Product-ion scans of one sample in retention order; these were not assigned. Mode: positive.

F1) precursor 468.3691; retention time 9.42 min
strong (>30%): 155.1007 170.1130 245.2241 252.1558 282.2757 301.1973
medium (5-30%): 141.9519 147.1110 172.1072 227.1961 261.2175 263.2353 264.2365 279.2298 280.2605 283.2812 318.2378 356.2774

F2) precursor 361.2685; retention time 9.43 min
strong (>30%): 298.1204 299.1252
medium (5-30%): 121.0966 125.0904 135.1110 155.1011 156.0965 158.1120 214.1757 230.0928 231.0953 243.2074 258.0851 261.2184 283.2592 318.2378 320.2547 326.1169

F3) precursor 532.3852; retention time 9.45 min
strong (>30%): 233.1865 277.2136 318.2379
medium (5-30%): 121.0592 133.0798 165.0860 177.1076 194.1118 209.1128 234.1899 242.1713 259.2019 269.1248 270.2399 278.2169 321.2397 403.2321 530.2662

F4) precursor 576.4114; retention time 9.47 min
strong (>30%): 233.1859 277.2145 279.0901 292.1195 318.2382 348.1829 417.2529 418.2582
medium (5-30%): 165.0858 177.1084 215.1231 220.1260 242.0430 249.1812 296.2595 298.2715 319.2408 447.2573

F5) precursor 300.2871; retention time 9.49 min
strong (>30%): 121.0962 122.0988 135.1104 149.1268 153.1224 154.1243 163.1419 167.1375 169.1178 172.8578 183.1328 240.2655
medium (5-30%): 131.0798 136.1148 163.1061 170.1208 189.8608 298.3463

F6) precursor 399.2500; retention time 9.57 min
strong (>30%): 311.2925
medium (5-30%): 283.2608 312.2952
weak (<5%): 256.2240 284.2630 296.2920 313.2996

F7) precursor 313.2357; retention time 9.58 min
strong (>30%): 179.1387 247.2027 255.2296
medium (5-30%): 119.0805 121.0955 123.1112 135.1110 149.0905 151.1065 165.1217 169.1164 172.1290 186.0858 198.0885 248.2059 256.2328 275.2000 298.2713

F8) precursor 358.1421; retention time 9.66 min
strong (>30%): 163.0704 298.1216 299.1257
medium (5-30%): 121.0951 133.0949 145.0947 151.1066 155.1022 165.1231 179.1379 196.2020 203.0804 230.0908 243.2073 247.2014 275.1982 293.2092 313.1435

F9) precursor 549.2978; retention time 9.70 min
strong (>30%): 300.1565 328.1519 334.1425 362.1366 549.2984
medium (5-30%): 194.1116 296.2541 301.1614 318.2386 320.2563 329.1555 335.1454 493.2351 504.5147 506.5306 546.2327 546.3997 547.3747

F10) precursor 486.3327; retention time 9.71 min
strong (>30%): 172.1066 318.2380
medium (5-30%): 147.1099 155.1006 170.1126 195.1171 210.1060 245.2217 258.1241 263.2330 271.1775 277.2132 279.2302 280.2602 311.2925 319.2408 320.2544 486.3359

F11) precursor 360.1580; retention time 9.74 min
strong (>30%): 300.1362
medium (5-30%): 203.0810 230.0926 248.1032 282.1255 284.1402 301.1394 328.1318
weak (<5%): 231.0954 258.0877 283.1325 285.1123 302.1423 318.2387 329.1358

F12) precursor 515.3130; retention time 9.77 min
strong (>30%): 133.0800 220.1267 238.1022 300.1573 327.1999
medium (5-30%): 170.1130 177.1071 194.1116 239.1039 245.2234 261.2188 263.2337 280.2621 283.1738 301.1590 302.2453 318.2396 353.3124

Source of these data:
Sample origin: Aspergillus terreus
Instrument: impact II
This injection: extract: butanol; medium: YPD; method: impact II; strain: NIH2624
Data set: Aspergillus terreus NIH2624 in different media
Keywords: Aspergillus terreus NIH2624, Aspergillus
